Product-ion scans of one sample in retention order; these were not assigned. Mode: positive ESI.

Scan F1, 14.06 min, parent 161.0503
60.9869 → 7
72.0813 → 5
78.9977 → 13
91.0546 → 2
97.0082 → 62
115.0545 → 5
120.0243 → 3
138.0344 → 100
139.0291 → 5
161.0504 → 8

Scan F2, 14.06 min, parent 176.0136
65.0390 → 5
78.9978 → 15
91.0547 → 2
97.0082 → 100
120.0239 → 4
125.0029 → 34
149.0242 → 4

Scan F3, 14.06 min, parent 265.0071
55.9350 → 3
67.0546 → 2
78.9976 → 13
79.0545 → 2
81.0701 → 2
91.0545 → 3
97.0082 → 100
111.0237 → 33
120.0242 → 3
125.0029 → 17
130.0081 → 3
134.0397 → 6
139.0182 → 10
148.0185 → 10
162.0346 → 24
225.0434 → 2

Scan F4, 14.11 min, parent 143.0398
56.9656 → 5
60.9873 → 8
70.0659 → 3
78.9977 → 20
88.0238 → 2
97.0082 → 100
98.0605 → 5
120.0239 → 32

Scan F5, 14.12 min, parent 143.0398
56.9657 → 4
60.9873 → 6
70.0659 → 2
78.9977 → 16
97.0082 → 100
98.0607 → 4
120.0239 → 23

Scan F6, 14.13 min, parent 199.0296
55.0551 → 3
55.9353 → 6
60.9873 → 3
69.0707 → 7
72.9379 → 5
78.9977 → 17
97.0082 → 100
106.9925 → 6
120.0238 → 3
125.0028 → 52
146.9615 → 2
148.0183 → 2
176.0135 → 2

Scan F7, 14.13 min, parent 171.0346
55.0551 → 4
60.9872 → 6
65.0389 → 2
68.9529 → 5
71.9300 → 8
72.0452 → 5
72.9379 → 4
78.9977 → 14
92.0501 → 4
93.0579 → 17
97.0082 → 100
120.0240 → 16
125.9613 → 5
148.0187 → 10
148.9772 → 6

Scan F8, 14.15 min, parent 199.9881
55.0550 → 4
55.9352 → 13
60.9873 → 2
69.0706 → 11
71.9301 → 2
72.9378 → 8
78.9977 → 13
90.9483 → 3
97.0082 → 100
106.9924 → 7
120.0240 → 3
125.0028 → 60
146.9613 → 6
148.0184 → 3
153.9561 → 3
176.0134 → 4

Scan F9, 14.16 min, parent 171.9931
55.0551 → 6
60.9873 → 6
67.0548 → 3
68.9528 → 5
69.0703 → 4
71.9300 → 17
72.0451 → 7
72.9378 → 7
78.9976 → 14
89.9400 → 5
90.9479 → 3
94.0610 → 3
97.0081 → 100
107.9509 → 5
120.0238 → 17
125.9614 → 12
148.0186 → 12
148.9774 → 10

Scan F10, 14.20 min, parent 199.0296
55.0551 → 3
55.9352 → 13
60.9872 → 3
69.0706 → 5
71.9301 → 3
72.9379 → 11
78.9977 → 13
90.9483 → 4
97.0081 → 100
106.9923 → 4
120.0239 → 3
125.0028 → 38
146.9611 → 4

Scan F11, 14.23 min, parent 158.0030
55.0548 → 3
56.9652 → 8
60.9870 → 3
78.9978 → 14
97.0082 → 100
120.0241 → 3
125.0028 → 28
148.0195 → 2

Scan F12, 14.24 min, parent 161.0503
60.9869 → 3
72.0812 → 4
78.9978 → 12
91.0545 → 3
97.0082 → 50
115.0545 → 2
120.0239 → 4
138.0344 → 100
139.0294 → 6
161.0504 → 6

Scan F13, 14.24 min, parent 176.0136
60.9870 → 4
65.0390 → 5
78.9977 → 15
97.0082 → 100
106.9924 → 2
120.0238 → 4
125.0029 → 36
149.0238 → 2

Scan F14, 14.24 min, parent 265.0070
78.9977 → 10
81.0700 → 3
97.0082 → 100
111.0238 → 40
120.0237 → 7
125.0029 → 18
130.0080 → 2
134.0390 → 3
139.0188 → 11
146.9615 → 2
148.0186 → 15
162.0342 → 24
225.0435 → 2

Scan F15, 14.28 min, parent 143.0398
56.9656 → 6
60.9873 → 8
70.0659 → 2
78.9977 → 19
97.0082 → 100
98.0605 → 5
120.0240 → 32

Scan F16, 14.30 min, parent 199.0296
55.0551 → 2
55.9353 → 5
60.9872 → 3
69.0707 → 7
72.9379 → 4
78.9977 → 16
97.0082 → 100
106.9924 → 5
120.0239 → 3
125.0029 → 55
146.9617 → 2

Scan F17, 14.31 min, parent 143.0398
56.9657 → 8
60.9873 → 5
70.0659 → 3
78.9978 → 14
88.0238 → 4
97.0082 → 100
98.0606 → 5
120.0240 → 29

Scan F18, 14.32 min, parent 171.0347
55.0551 → 4
60.9873 → 5
65.0390 → 2
68.9529 → 7
71.9300 → 7
72.0451 → 5
72.9377 → 3
78.9977 → 13
92.0500 → 4
93.0579 → 16
97.0082 → 100
120.0240 → 15
125.9612 → 4
148.0188 → 9
148.9772 → 2

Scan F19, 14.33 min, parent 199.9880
55.0551 → 3
55.9352 → 12
60.9871 → 3
69.0706 → 12
71.9300 → 2
72.9378 → 8
78.9977 → 17
90.9483 → 3
97.0081 → 100
106.9923 → 6
120.0241 → 2
125.0028 → 60
128.9509 → 2
146.9615 → 6
148.0184 → 3
153.9561 → 2
176.0140 → 3

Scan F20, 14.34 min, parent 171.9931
55.0551 → 5
60.9872 → 5
69.0703 → 3
71.9301 → 13
72.0450 → 5
72.9378 → 7
78.9977 → 14
89.9401 → 3
97.0082 → 100
107.9506 → 3
120.0240 → 16
125.9610 → 8
148.0185 → 10
148.9772 → 10

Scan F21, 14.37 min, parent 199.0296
55.0551 → 2
55.9353 → 11
60.9873 → 3
69.0707 → 7
71.9301 → 3
72.9379 → 8
78.9978 → 12
90.9483 → 4
97.0082 → 100
106.9923 → 4
120.0240 → 4
125.0029 → 46
125.9615 → 2
146.9616 → 4
148.0191 → 3
176.0136 → 2

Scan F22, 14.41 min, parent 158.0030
55.0548 → 2
56.9652 → 7
58.0656 → 2
60.9870 → 3
78.9978 → 12
97.0082 → 100
120.0243 → 2
125.0030 → 27

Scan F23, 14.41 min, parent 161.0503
56.9655 → 3
60.9873 → 8
78.9976 → 20
91.0544 → 5
97.0082 → 60
105.0701 → 3
115.0545 → 5
120.0239 → 3
138.0344 → 100
139.0294 → 4
161.0501 → 2

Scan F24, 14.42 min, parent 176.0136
65.0389 → 4
78.9979 → 13
97.0082 → 100
106.9921 → 4
125.0028 → 40
149.0238 → 6

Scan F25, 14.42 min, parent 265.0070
55.9350 → 2
78.9977 → 15
81.0701 → 2
91.0545 → 5
97.0082 → 100
111.0237 → 37
120.0237 → 4
125.0029 → 15
130.0080 → 3
134.0391 → 7
139.0184 → 9
146.9613 → 2
148.0185 → 17
162.0343 → 22
225.0433 → 2
227.0228 → 3

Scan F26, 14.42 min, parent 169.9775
55.0547 → 5
55.9353 → 9
65.0389 → 5
67.0545 → 3
67.9521 → 4
69.0702 → 4
78.9978 → 15
81.0703 → 2
92.0501 → 15
93.0580 → 59
97.0082 → 100
120.0240 → 18
146.9612 → 7
148.0188 → 12

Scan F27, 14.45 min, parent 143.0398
56.9656 → 7
60.9873 → 7
70.0659 → 3
78.9977 → 20
97.0082 → 100
98.0606 → 5
120.0240 → 30

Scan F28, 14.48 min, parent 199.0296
55.0551 → 2
55.9352 → 5
60.9873 → 4
69.0707 → 7
72.9379 → 4
78.9977 → 18
97.0082 → 100
106.9923 → 6
120.0240 → 3
125.0028 → 48
148.0182 → 2

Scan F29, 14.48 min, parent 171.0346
55.0547 → 5
60.9873 → 5
65.0390 → 3
68.9523 → 3
71.9300 → 7
72.0451 → 4
72.9379 → 4
78.9977 → 13
92.0501 → 4
93.0579 → 16
97.0081 → 100
120.0238 → 14
125.9615 → 5
148.0186 → 10
148.9771 → 4

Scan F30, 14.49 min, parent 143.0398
56.9656 → 4
60.9873 → 5
70.0659 → 3
78.9977 → 16
88.0239 → 2
97.0082 → 100
98.0606 → 5
120.0240 → 20

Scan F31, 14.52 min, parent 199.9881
55.0551 → 3
55.9353 → 12
60.9873 → 2
69.0706 → 12
71.9301 → 2
72.9379 → 8
78.9977 → 14
90.9483 → 3
97.0082 → 100
106.9923 → 5
120.0239 → 3
125.0028 → 58
146.9614 → 5
148.0184 → 3
176.0134 → 4

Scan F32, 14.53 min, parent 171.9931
55.0551 → 5
60.9869 → 4
67.0548 → 2
68.9529 → 8
71.9301 → 16
72.0451 → 7
72.9379 → 7
78.9977 → 15
79.0545 → 3
89.9400 → 4
97.0082 → 100
107.9511 → 5
120.0239 → 15
125.9614 → 10
148.0187 → 14
148.9773 → 11

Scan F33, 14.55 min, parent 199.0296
55.0551 → 3
55.9352 → 13
60.9873 → 3
69.0707 → 8
71.9301 → 3
72.9379 → 10
78.9977 → 13
90.9485 → 4
97.0082 → 100
106.9924 → 4
120.0241 → 3
125.0028 → 48
146.9616 → 4
148.0187 → 3
153.9562 → 3

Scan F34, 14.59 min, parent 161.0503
60.9869 → 6
72.0811 → 3
78.9978 → 15
91.0549 → 2
97.0081 → 69
120.0236 → 5
138.0344 → 100
139.0296 → 5
161.0505 → 6

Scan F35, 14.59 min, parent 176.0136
60.9870 → 4
65.0390 → 2
78.9977 → 12
91.0548 → 2
97.0082 → 100
120.0240 → 5
125.0029 → 36
148.0187 → 2
149.0238 → 5

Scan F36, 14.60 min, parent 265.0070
55.9348 → 2
67.0548 → 2
78.9976 → 13
81.0700 → 5
91.0540 → 4
97.0082 → 100
111.0238 → 38
120.0237 → 5
125.0030 → 17
134.0395 → 4
139.0184 → 11
148.0184 → 12
162.0343 → 21
227.0225 → 2

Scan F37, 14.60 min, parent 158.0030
55.0548 → 3
56.9653 → 5
78.9977 → 12
97.0082 → 100
120.0240 → 2
125.0028 → 29

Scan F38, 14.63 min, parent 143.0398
56.9657 → 6
60.9873 → 8
70.0659 → 3
78.9977 → 19
97.0082 → 100
98.0606 → 5
120.0240 → 30

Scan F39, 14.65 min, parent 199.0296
55.0551 → 3
55.9352 → 5
60.9872 → 3
69.0707 → 7
72.9379 → 3
78.9977 → 17
97.0082 → 100
106.9924 → 5
120.0239 → 3
125.0028 → 49
146.9612 → 2
148.0184 → 2
176.0137 → 3

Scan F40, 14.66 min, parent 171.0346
55.0551 → 5
60.9873 → 5
65.0389 → 3
68.9523 → 3
71.9300 → 6
72.0451 → 6
72.9378 → 5
78.9977 → 11
92.0496 → 3
93.0580 → 14
94.0608 → 2
97.0082 → 100
120.0240 → 12
125.9612 → 5
148.0187 → 8
148.9765 → 3

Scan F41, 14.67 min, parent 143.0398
56.9656 → 12
60.9873 → 5
70.0659 → 4
78.9977 → 15
79.0186 → 3
88.0238 → 7
97.0082 → 100
98.0606 → 6
120.0240 → 27

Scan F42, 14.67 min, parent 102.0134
55.0552 → 49
56.0501 → 5
56.9655 → 5
57.0705 → 4
58.0660 → 98
59.0495 → 4
59.0610 → 4
60.0453 → 95
60.0814 → 4
61.0405 → 42
72.0815 → 31
74.0609 → 32
74.0971 → 100
85.0291 → 4

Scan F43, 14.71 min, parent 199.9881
55.0551 → 4
55.9353 → 13
60.9873 → 3
69.0707 → 11
71.9301 → 3
72.9379 → 8
78.9977 → 13
90.9483 → 4
97.0082 → 100
106.9924 → 6
120.0239 → 3
125.0029 → 67
125.9614 → 2
146.9617 → 6
148.0188 → 3
153.9561 → 3
158.0028 → 2
176.0135 → 5

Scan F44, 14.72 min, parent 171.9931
55.0551 → 6
60.9873 → 7
67.0547 → 3
68.9529 → 9
71.9301 → 15
72.0451 → 7
72.9379 → 9
78.9977 → 18
89.9400 → 5
90.9480 → 3
97.0082 → 100
107.9508 → 5
120.0239 → 17
125.9612 → 12
148.0188 → 12
148.9772 → 12

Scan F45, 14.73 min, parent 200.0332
55.0551 → 3
55.9352 → 11
60.9872 → 2
69.0707 → 8
71.9301 → 3
72.9378 → 8
78.9977 → 14
90.9483 → 4
97.0082 → 100
106.9923 → 4
120.0239 → 3
125.0028 → 45
146.9613 → 4
153.9556 → 2

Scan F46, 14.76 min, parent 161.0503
60.9870 → 5
72.0813 → 3
78.9976 → 11
91.0546 → 8
97.0082 → 68
105.0706 → 2
120.0239 → 3
138.0344 → 100
139.0298 → 7
161.0505 → 5

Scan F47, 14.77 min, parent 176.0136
60.9870 → 4
65.0391 → 4
78.9978 → 14
97.0082 → 100
120.0241 → 4
125.0029 → 35
149.0236 → 4

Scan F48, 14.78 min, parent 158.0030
55.0548 → 4
56.9653 → 6
60.9870 → 4
78.9978 → 14
97.0082 → 100
120.0241 → 5
125.0028 → 31

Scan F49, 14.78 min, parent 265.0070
78.9978 → 13
97.0082 → 100
111.0237 → 37
120.0238 → 7
125.0028 → 14
130.0081 → 2
134.0399 → 2
139.0187 → 10
148.0182 → 12
162.0347 → 19
225.0442 → 2

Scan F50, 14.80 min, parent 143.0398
56.9656 → 6
60.9873 → 8
70.0659 → 3
78.9977 → 20
88.0238 → 3
97.0082 → 100
98.0606 → 5
120.0240 → 31

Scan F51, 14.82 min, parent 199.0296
55.0550 → 3
55.9352 → 5
60.9872 → 4
69.0706 → 8
72.9378 → 4
78.9977 → 16
97.0082 → 100
106.9924 → 6
120.0241 → 4
125.0028 → 52
148.0184 → 2
176.0135 → 2

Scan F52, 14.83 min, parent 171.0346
55.0551 → 5
55.9349 → 2
60.9872 → 5
68.9524 → 3
69.0703 → 2
71.9299 → 8
72.0452 → 5
72.9379 → 3
78.9977 → 12
92.0497 → 3
93.0579 → 16
97.0082 → 100
120.0240 → 14
125.9611 → 5
148.0186 → 10
148.9774 → 3

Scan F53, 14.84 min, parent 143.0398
56.9656 → 6
60.9873 → 6
70.0659 → 3
78.9977 → 18
79.0185 → 3
88.0238 → 5
97.0082 → 100
98.0606 → 5
120.0240 → 27

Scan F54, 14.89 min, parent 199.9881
55.0551 → 4
55.9352 → 11
60.9873 → 2
69.0707 → 10
72.9379 → 7
78.9978 → 13
90.9483 → 4
97.0082 → 100
106.9924 → 5
120.0242 → 3
125.0029 → 57
125.9616 → 2
146.9617 → 6
148.0187 → 3
153.9558 → 2
176.0135 → 4

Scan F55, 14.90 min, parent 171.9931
55.0547 → 6
60.9872 → 6
68.9523 → 4
71.9301 → 13
72.0451 → 6
72.9378 → 8
78.9977 → 13
89.9400 → 4
97.0082 → 100
107.9505 → 4
120.0240 → 17
125.9611 → 9
148.0185 → 13
148.9774 → 8

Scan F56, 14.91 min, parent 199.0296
55.0551 → 3
55.9352 → 13
60.9872 → 3
69.0707 → 9
71.9301 → 4
72.9379 → 9
78.9977 → 13
90.9483 → 4
97.0082 → 100
106.9925 → 4
120.0241 → 4
125.0029 → 46
146.9616 → 5
148.0185 → 2
153.9559 → 2

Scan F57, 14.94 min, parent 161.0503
60.9869 → 5
72.0811 → 2
78.9977 → 13
91.0546 → 4
97.0082 → 56
105.0704 → 2
138.0344 → 100
139.0296 → 6
161.0503 → 5

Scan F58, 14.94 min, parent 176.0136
65.0391 → 4
78.9977 → 13
97.0082 → 100
120.0238 → 4
125.0029 → 37
148.0188 → 2
149.0233 → 5

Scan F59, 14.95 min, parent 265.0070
78.9978 → 17
95.0857 → 2
97.0082 → 100
111.0236 → 33
120.0237 → 7
125.0026 → 16
130.0081 → 2
134.0393 → 5
139.0185 → 8
148.0186 → 11
162.0343 → 23

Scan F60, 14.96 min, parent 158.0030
55.0548 → 3
56.9652 → 8
60.9870 → 2
78.9978 → 11
97.0082 → 100
106.9925 → 3
120.0238 → 5
125.0029 → 30

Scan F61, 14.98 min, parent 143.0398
56.9656 → 12
60.9873 → 6
70.0659 → 2
78.9977 → 19
88.0237 → 3
97.0082 → 100
98.0606 → 5
120.0239 → 32

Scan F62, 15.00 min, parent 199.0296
55.0551 → 3
55.9353 → 4
60.9873 → 3
69.0707 → 7
72.9379 → 3
78.9978 → 14
97.0082 → 100
106.9925 → 4
120.0241 → 3
125.0029 → 47
148.0188 → 2

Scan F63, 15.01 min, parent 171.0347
55.0550 → 4
60.9873 → 5
68.9528 → 7
71.9301 → 6
72.0453 → 5
72.9380 → 3
78.9977 → 12
92.0500 → 3
93.0579 → 14
97.0082 → 100
120.0240 → 12
125.9610 → 4
148.0186 → 8
148.9772 → 3

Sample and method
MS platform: Thermo-Fisher Q-Orbitrap MS/MS
Preparation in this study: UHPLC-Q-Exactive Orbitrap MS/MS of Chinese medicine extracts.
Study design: Non-targeted UHPLC-Q-Exactive screening of pyrrolizidine alkaloids in Chinese medicinal plants. Runs are plant extracts.
Study: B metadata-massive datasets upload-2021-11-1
